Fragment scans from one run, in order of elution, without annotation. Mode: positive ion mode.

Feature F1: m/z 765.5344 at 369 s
765.5376: 100, 707.5391: 74, 624.5034: 60, 184.0729: 19, 706.5362: 6, 623.5052: 5, 725.5529: 3, 726.5602: 3, 757.5626: 3, 185.0766: 3, 756.5547: 3, 751.5620: 3, 542.4957: 2, 340.2922: 2, 337.2773: 2, 666.4832: 2, 339.2928: 2, 752.5731: 2

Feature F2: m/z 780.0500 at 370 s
184.0729: 100, 596.4733: 18, 720.4655: 14, 780.0535: 3, 721.4725: 3, 125.0005: 2, 595.4752: 2, 574.4813: 2, 778.5262: 2, 751.5769: 2, 597.4960: 2, 146.9812: 2, 730.5889: 2, 619.4733: 2, 719.4699: 2, 86.0968: 1, 755.5352: 1, 597.4758: 1

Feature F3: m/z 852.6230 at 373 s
794.5731: 100, 852.6146: 49, 184.0742: 13, 355.0723: 9, 357.0704: 7, 371.1042: 6, 807.5679: 6, 373.0982: 6, 356.0714: 5, 817.2260: 5, 447.1200: 4, 431.0893: 4, 341.0171: 3, 372.1018: 3, 429.0905: 2, 445.1252: 2, 754.5600: 2, 446.1261: 2

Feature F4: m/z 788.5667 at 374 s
730.5912: 100, 603.5352: 92, 184.0739: 91, 730.5335: 40, 478.3303: 31, 550.3304: 28, 476.3146: 19, 729.4876: 16, 660.4183: 15, 732.5504: 14, 549.4849: 13, 728.5895: 10, 770.4999: 9, 367.1930: 8, 770.5783: 7, 647.5094: 7, 504.3369: 7, 733.5303: 6

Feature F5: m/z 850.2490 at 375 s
850.2516: 100, 355.0708: 33, 371.1004: 32, 445.1222: 17, 429.0912: 14, 815.2161: 12, 341.0179: 10, 281.0533: 9, 184.0753: 6, 503.1038: 6, 519.1342: 5, 223.0645: 4, 266.9994: 3, 577.1313: 3, 593.1634: 3, 221.0795: 2, 297.0819: 2, 806.5901: 2

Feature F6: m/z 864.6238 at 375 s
806.5687: 100, 864.6229: 12, 184.0742: 11

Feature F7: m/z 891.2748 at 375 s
833.5908: 100, 891.2785: 73, 832.5891: 66, 184.0742: 14, 831.5179: 13, 59.0628: 9, 630.5349: 3, 630.5739: 2, 550.3372: 2, 828.5418: 2

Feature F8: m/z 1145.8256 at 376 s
732.5546: 100, 717.5945: 96, 754.5328: 79, 755.5443: 45, 733.5497: 36, 806.5636: 36, 804.5541: 35, 730.5973: 31, 718.5846: 30, 184.0734: 30, 828.5535: 21, 718.6163: 21, 782.5864: 19, 729.5985: 18, 793.5795: 13, 805.5671: 13, 727.5656: 13, 1041.5470: 11

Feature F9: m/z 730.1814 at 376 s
184.0736: 100, 185.0769: 7, 125.0007: 3, 711.5804: 2, 705.5955: 2, 727.5803: 2, 712.5695: 2, 728.5269: 2, 728.2552: 1

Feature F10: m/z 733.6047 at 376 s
184.0735: 100, 185.0765: 45, 731.2021: 11, 125.0004: 7, 86.0976: 3, 497.3430: 3, 550.4907: 2, 496.3410: 2, 477.3180: 1, 166.0625: 1

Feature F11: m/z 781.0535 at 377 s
184.0735: 100, 732.5510: 23, 754.5349: 22, 733.5549: 20, 781.0623: 19, 755.5490: 17, 597.4823: 11, 778.0504: 8, 695.4806: 7, 185.0746: 6, 721.4703: 5, 645.4885: 5, 146.9817: 5, 761.5771: 5, 760.5781: 4, 571.4763: 4, 758.5615: 4, 769.4553: 4

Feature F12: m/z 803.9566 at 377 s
782.5685: 100, 783.5727: 89, 184.0734: 59, 784.5765: 17, 621.4901: 5, 185.0763: 5, 745.4752: 4, 758.5623: 2, 124.9994: 1, 758.5856: 1, 781.0543: 1

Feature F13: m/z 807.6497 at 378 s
184.0733: 100, 185.0765: 34, 804.9703: 12, 125.0001: 5, 86.0977: 2

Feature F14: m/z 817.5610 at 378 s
759.5752: 100, 184.0737: 16, 758.5650: 7, 807.5756: 4, 185.0775: 3, 809.5825: 3, 784.5691: 2, 782.5612: 2, 783.5792: 2, 806.5878: 1, 810.5809: 1, 808.5969: 1, 783.5516: 1, 808.5706: 1

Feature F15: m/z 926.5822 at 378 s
732.5530: 100, 926.5856: 24, 184.0730: 10, 866.5611: 1

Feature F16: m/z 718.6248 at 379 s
184.0731: 100, 185.0761: 25, 700.5818: 6, 124.9999: 3, 716.2878: 3, 86.0973: 1

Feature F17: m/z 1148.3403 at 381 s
780.5508: 100, 758.5662: 74, 782.5687: 42, 1148.3406: 37, 732.5616: 21, 184.0731: 13, 781.5532: 10, 759.5647: 7, 721.4976: 5, 597.4897: 4, 721.4702: 4, 720.5568: 3, 806.5724: 3, 805.5432: 3, 804.5319: 3, 772.5782: 2, 755.5673: 2, 783.5745: 2

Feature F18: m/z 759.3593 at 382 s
184.0735: 100, 185.0763: 30, 757.1408: 13, 125.0004: 9, 184.9635: 5, 86.0981: 4, 497.3438: 3, 496.3402: 2, 576.5050: 2, 184.8503: 2, 166.0637: 2, 503.3332: 2, 502.3295: 1

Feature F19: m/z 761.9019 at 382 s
184.0736: 100, 185.0767: 45, 186.0782: 34, 759.1411: 5, 187.0805: 5, 124.9995: 3, 759.5718: 2, 86.0971: 2

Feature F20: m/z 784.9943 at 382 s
184.0737: 100, 185.0764: 28, 186.0781: 11, 124.9995: 4, 86.0979: 2, 782.0585: 2

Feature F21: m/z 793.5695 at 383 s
184.0734: 100, 782.5703: 49, 759.5724: 45, 760.5805: 38, 758.5671: 24, 185.0773: 13, 608.5569: 10, 785.5896: 9, 780.5625: 9, 784.5828: 8, 783.5778: 7, 621.4856: 7, 745.4892: 7, 761.5770: 6, 745.4679: 5, 761.6171: 3, 791.0662: 3, 786.5978: 3

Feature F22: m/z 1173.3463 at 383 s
782.5703: 100, 758.5724: 49, 780.5511: 29, 1173.3556: 26, 806.5679: 24, 804.5484: 23, 805.5585: 15, 759.5703: 15, 783.5828: 14, 830.5605: 13, 184.0722: 12, 781.5618: 10, 808.5864: 7, 784.5871: 6, 828.5670: 5, 794.5680: 3, 721.4760: 3, 781.5339: 3

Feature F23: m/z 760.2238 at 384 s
184.0731: 100, 185.0763: 36, 186.0778: 10, 124.9999: 6, 758.1328: 4, 86.0975: 3, 757.1367: 2, 497.3441: 1

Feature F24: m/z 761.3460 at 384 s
184.0734: 100, 185.0762: 41, 186.0777: 28, 187.0801: 4, 124.9998: 4, 759.1337: 3

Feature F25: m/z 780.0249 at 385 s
759.5734: 100, 758.5680: 80, 184.0734: 51, 760.5755: 43, 721.4794: 11, 597.4855: 8, 185.0762: 5, 575.5005: 2, 124.9999: 1, 146.9814: 1

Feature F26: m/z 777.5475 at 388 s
777.5427: 100, 502.3287: 13, 478.3281: 9, 575.5014: 5, 758.5681: 5, 649.4233: 4, 184.0733: 3, 737.4451: 3, 637.4219: 2, 664.2770: 1, 760.5881: 1, 759.5736: 1, 478.2578: 1, 502.2603: 1, 509.3049: 1, 775.0409: 1, 490.2954: 1, 605.5507: 1

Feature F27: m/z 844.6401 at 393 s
786.5922: 100, 844.6415: 21, 785.5892: 13, 184.0734: 11, 185.0758: 2, 784.5819: 2

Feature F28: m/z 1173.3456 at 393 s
758.5674: 100, 1173.3451: 95, 780.5487: 85, 782.5656: 61, 784.5853: 60, 806.5630: 52, 746.5719: 47, 808.5867: 42, 804.5531: 39, 781.5533: 28, 830.5694: 27, 785.5962: 19, 759.5721: 16, 184.0730: 16, 807.5651: 14, 805.5632: 9, 721.4671: 6, 786.5851: 5

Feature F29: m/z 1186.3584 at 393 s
784.5847: 100, 1186.3534: 85, 806.5698: 75, 808.5864: 64, 758.5671: 57, 780.5547: 46, 830.5663: 31, 782.5701: 30, 796.5925: 29, 804.5504: 26, 746.5709: 24, 807.5673: 21, 184.0736: 18, 785.5944: 14, 781.5532: 12, 759.5737: 10, 805.5484: 8, 747.4881: 8

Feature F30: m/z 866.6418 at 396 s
808.5847: 100, 866.6357: 19, 184.0737: 11

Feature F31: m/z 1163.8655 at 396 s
784.5854: 100, 785.5876: 53, 758.5697: 50, 759.5723: 25, 184.0738: 10, 786.5903: 2, 760.5749: 2, 782.5670: 1, 783.5749: 1

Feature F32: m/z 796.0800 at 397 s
784.5836: 100, 785.5888: 86, 184.0729: 75, 623.5005: 17, 796.0753: 15, 748.4980: 12, 747.4879: 11, 624.5063: 8, 786.5904: 6, 747.5139: 4, 766.5732: 4, 185.0771: 4, 787.6040: 3, 789.5894: 2, 783.5615: 2, 790.5655: 2, 601.5172: 2, 780.5574: 2

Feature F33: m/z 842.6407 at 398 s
784.5835: 100, 842.6378: 13, 184.0734: 12

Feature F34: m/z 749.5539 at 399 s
386.2772: 100, 385.2744: 77, 608.5096: 48, 364.2607: 42, 365.2644: 28, 509.2864: 7, 731.5193: 5, 184.0736: 4, 279.2687: 4, 508.2846: 4, 266.2831: 4, 607.5101: 4, 280.2722: 3, 747.1304: 3, 267.2877: 2, 185.0778: 2

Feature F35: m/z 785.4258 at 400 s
184.0733: 100, 185.0762: 38, 783.0703: 16, 125.0001: 8, 86.0977: 3, 497.3440: 3, 496.3384: 2, 184.9623: 2, 602.5228: 2

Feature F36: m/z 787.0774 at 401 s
184.0736: 100, 185.0761: 27, 784.5842: 16, 772.5849: 15, 186.0777: 12, 125.0001: 4, 784.0695: 2, 86.0966: 2

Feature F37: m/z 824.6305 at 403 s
766.5734: 100, 184.0730: 16

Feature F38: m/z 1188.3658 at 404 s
784.5806: 100, 785.5885: 45, 1188.3530: 34, 808.5829: 32, 772.5865: 21, 810.5992: 21, 806.5643: 17, 773.5884: 16, 758.5740: 13, 184.0724: 13, 807.5762: 12, 786.5874: 12, 782.5750: 9, 766.5775: 8, 792.5920: 6, 811.5925: 5, 809.5963: 5, 832.5724: 5

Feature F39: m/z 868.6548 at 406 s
810.5995: 100, 868.6525: 16, 184.0729: 10

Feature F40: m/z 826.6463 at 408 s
768.5876: 100, 826.6348: 18, 184.0729: 13

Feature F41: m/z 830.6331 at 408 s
772.5861: 100, 830.6306: 96, 184.0734: 27, 771.4957: 7, 647.4979: 6, 827.9374: 2, 771.5798: 2, 466.3392: 1, 785.5756: 1, 465.3517: 1, 810.5674: 1, 808.5475: 1

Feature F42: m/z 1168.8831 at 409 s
760.5839: 100, 782.5656: 35, 761.5896: 28, 784.5867: 24, 1168.8663: 18, 783.5749: 13, 184.0740: 12, 794.6038: 12, 758.5721: 10, 816.5818: 9, 783.6282: 9, 817.5746: 5, 795.6202: 5, 734.5903: 5, 811.5974: 4, 785.5837: 4, 762.5799: 4, 768.5924: 3

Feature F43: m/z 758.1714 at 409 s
184.0735: 100, 185.0768: 2, 124.9996: 2, 756.1616: 2

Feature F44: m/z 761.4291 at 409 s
184.0730: 100, 185.0756: 32, 759.1445: 15, 125.0003: 10, 184.9630: 6, 86.0976: 4, 497.3434: 4, 496.3389: 3, 184.8498: 3, 578.5203: 2, 505.3456: 2, 166.0629: 2, 504.3415: 1, 479.3338: 1

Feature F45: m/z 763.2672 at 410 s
184.0734: 100, 185.0764: 34, 186.0779: 21, 124.9999: 4, 761.5895: 3, 187.0798: 2, 761.1439: 2, 86.0970: 2, 760.1436: 1

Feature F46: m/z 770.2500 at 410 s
761.5863: 100, 760.5841: 65, 762.5903: 60, 184.0733: 33, 185.0762: 6, 763.5932: 3, 186.0775: 1

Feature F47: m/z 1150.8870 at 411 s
760.5811: 100, 782.5636: 66, 761.5854: 31, 745.5901: 17, 744.5953: 14, 746.5824: 14, 762.5909: 12, 184.0729: 11, 780.5580: 9, 783.5628: 7, 758.5570: 5, 723.4950: 5, 763.5936: 4, 599.5020: 3, 781.5526: 3, 780.5968: 3, 757.6072: 3, 784.5865: 3

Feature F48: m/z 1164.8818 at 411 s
760.5834: 100, 761.5901: 36, 810.6016: 28, 1164.8682: 23, 808.5841: 18, 784.5824: 15, 184.0737: 15, 762.5927: 13, 785.5892: 11, 807.5649: 8, 783.5757: 8, 773.5952: 6, 782.5785: 6, 809.5726: 5, 772.5954: 4, 761.6285: 4, 734.5626: 4, 806.5641: 4

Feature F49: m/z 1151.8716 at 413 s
782.5659: 100, 760.5839: 98, 783.5674: 51, 761.5833: 50, 1151.8663: 40, 184.0730: 11, 723.4952: 8, 762.5872: 4, 784.5908: 3, 599.4967: 3, 724.4941: 2, 784.5609: 1, 600.5060: 1, 774.5974: 1, 748.5994: 1

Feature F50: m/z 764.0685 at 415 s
184.0732: 100, 185.0763: 40, 186.0776: 29, 579.5341: 9, 187.0804: 5, 124.9999: 4, 761.1449: 4, 760.5840: 3, 86.0975: 2, 761.5918: 2

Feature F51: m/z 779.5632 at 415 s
779.5604: 100, 504.3448: 11, 478.3286: 9, 760.5826: 9, 577.5198: 6, 651.4384: 4, 184.0731: 3, 638.5510: 3, 761.5934: 2, 607.5673: 2, 720.5190: 2, 739.4678: 1, 638.4351: 1, 596.5301: 1, 666.2849: 1, 765.4794: 1, 762.5898: 1, 388.2924: 1

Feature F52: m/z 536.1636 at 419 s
536.1635: 100, 281.0517: 66, 503.1069: 28, 519.1385: 21, 415.0386: 19, 341.0206: 11, 299.0605: 10, 326.9668: 10, 147.0650: 8, 221.0841: 6, 223.0623: 3, 149.0437: 2, 207.0323: 2, 265.0204: 2, 324.9781: 2, 73.0476: 2, 265.0337: 1, 281.0845: 1

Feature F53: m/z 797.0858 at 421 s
788.6046: 100, 787.6028: 85, 184.0732: 66, 786.6008: 59, 789.6089: 58, 790.6132: 14, 782.5706: 13, 783.5719: 12, 760.5870: 11, 185.0756: 10, 761.5844: 9, 749.5098: 7, 186.0791: 5, 625.5132: 3, 650.5156: 3, 784.5884: 2, 773.5210: 2, 723.4993: 2

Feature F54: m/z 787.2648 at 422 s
184.0731: 100, 185.0759: 23, 785.0789: 9, 124.9999: 9, 86.0976: 4, 784.0742: 3, 524.3706: 3, 184.9623: 2, 525.3732: 2, 166.0630: 1, 604.5380: 1, 502.3280: 1

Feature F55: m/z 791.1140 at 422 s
184.0733: 100, 185.0759: 42, 186.0774: 37, 787.6089: 27, 786.5934: 11, 187.0799: 10, 761.5884: 8, 787.5811: 7, 747.4932: 7, 788.6080: 6, 649.5151: 5, 760.5785: 4, 605.5508: 4, 760.6174: 4, 125.0004: 4, 786.6243: 4, 775.5988: 4, 606.5510: 3

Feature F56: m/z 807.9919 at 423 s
787.6044: 100, 786.6005: 85, 184.0732: 49, 788.6061: 32, 749.5059: 6, 625.5151: 4, 185.0760: 4, 760.5896: 2, 761.5834: 1

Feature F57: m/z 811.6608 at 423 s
184.0735: 100, 185.0764: 39, 809.0009: 15, 125.0000: 6, 525.3749: 3, 86.0977: 3, 524.3723: 2

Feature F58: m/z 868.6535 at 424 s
810.6003: 100, 868.6509: 17, 184.0732: 11

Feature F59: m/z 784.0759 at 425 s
184.0735: 100, 762.5946: 7, 761.5900: 6, 760.5875: 5, 185.0770: 5, 782.5645: 5, 763.5936: 4, 125.0008: 2, 600.5028: 2, 780.5517: 2, 724.4911: 2, 764.5983: 1, 628.5449: 1, 784.0651: 1, 599.5025: 1

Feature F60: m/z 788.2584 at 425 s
184.0736: 100, 185.0767: 30, 186.0782: 7, 125.0001: 5, 786.0770: 3, 86.0976: 2, 785.0811: 2, 525.3781: 1

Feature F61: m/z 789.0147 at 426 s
184.0736: 100, 185.0766: 36, 186.0781: 14, 124.9998: 4, 786.0823: 4, 786.5994: 2, 86.0976: 2, 774.6046: 2

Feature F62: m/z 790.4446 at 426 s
184.0732: 100, 185.0768: 47, 186.0782: 42, 605.5504: 13, 787.6055: 13, 786.6042: 12, 788.6102: 11, 187.0804: 10, 775.6044: 8, 649.5188: 6, 774.5974: 6, 747.4956: 5

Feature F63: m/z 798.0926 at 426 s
786.6009: 100, 787.6048: 72, 184.0737: 58, 798.0912: 16, 749.5093: 15, 625.5200: 13, 750.5078: 11, 626.5211: 7, 185.0760: 5, 788.6113: 3, 603.5389: 3, 502.3279: 2, 146.9837: 2, 789.6045: 2, 656.5560: 2, 604.5347: 2, 125.0006: 2, 790.6091: 1

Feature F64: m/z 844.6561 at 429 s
786.5982: 100, 844.6511: 14, 184.0734: 11

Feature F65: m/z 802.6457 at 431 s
744.5868: 100, 184.0733: 17, 786.6071: 2, 775.6046: 2, 796.5889: 2, 742.5697: 1, 603.5331: 1, 774.6064: 1, 787.5978: 1, 796.6245: 1, 661.5519: 1

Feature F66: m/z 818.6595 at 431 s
760.5852: 100, 184.0733: 22, 759.5289: 2, 633.5787: 1

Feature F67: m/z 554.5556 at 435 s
536.5313: 100, 265.2723: 39, 264.2687: 26, 266.2762: 21, 518.5212: 10, 283.2814: 5, 282.2781: 4, 253.2723: 4, 284.2850: 3, 534.5229: 3, 252.2698: 3, 506.5251: 3, 535.5356: 1, 254.2760: 1

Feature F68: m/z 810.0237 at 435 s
184.0732: 100, 788.6072: 9, 787.6080: 8, 750.5143: 8, 626.5211: 8, 789.6095: 3, 786.5968: 3, 125.0006: 2, 784.5827: 2, 185.0781: 2, 749.5155: 2, 604.5375: 2, 786.6239: 2, 790.6347: 2, 806.5445: 2, 791.6462: 1, 86.0977: 1, 651.5380: 1

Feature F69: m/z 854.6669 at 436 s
796.6213: 100, 854.6664: 18, 184.0736: 11

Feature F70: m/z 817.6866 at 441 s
759.6354: 100, 184.0736: 30, 759.5623: 9, 758.5172: 3, 758.5633: 2, 465.3443: 1, 185.0771: 1

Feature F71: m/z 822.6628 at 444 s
184.0735: 100, 764.6071: 77, 763.6041: 9, 819.9927: 4, 185.0765: 4

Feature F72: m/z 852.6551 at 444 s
794.6040: 100, 852.6493: 30, 184.0736: 12, 792.5146: 2

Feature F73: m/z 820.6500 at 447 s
762.6040: 100, 184.0741: 19

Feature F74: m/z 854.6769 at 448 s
796.6213: 100, 854.6701: 15, 184.0742: 11

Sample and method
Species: Homo sapiens
Sample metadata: method: positive mode QTOF; material: fasted plasma; clinical group: bipolar disorder (type I)
Title: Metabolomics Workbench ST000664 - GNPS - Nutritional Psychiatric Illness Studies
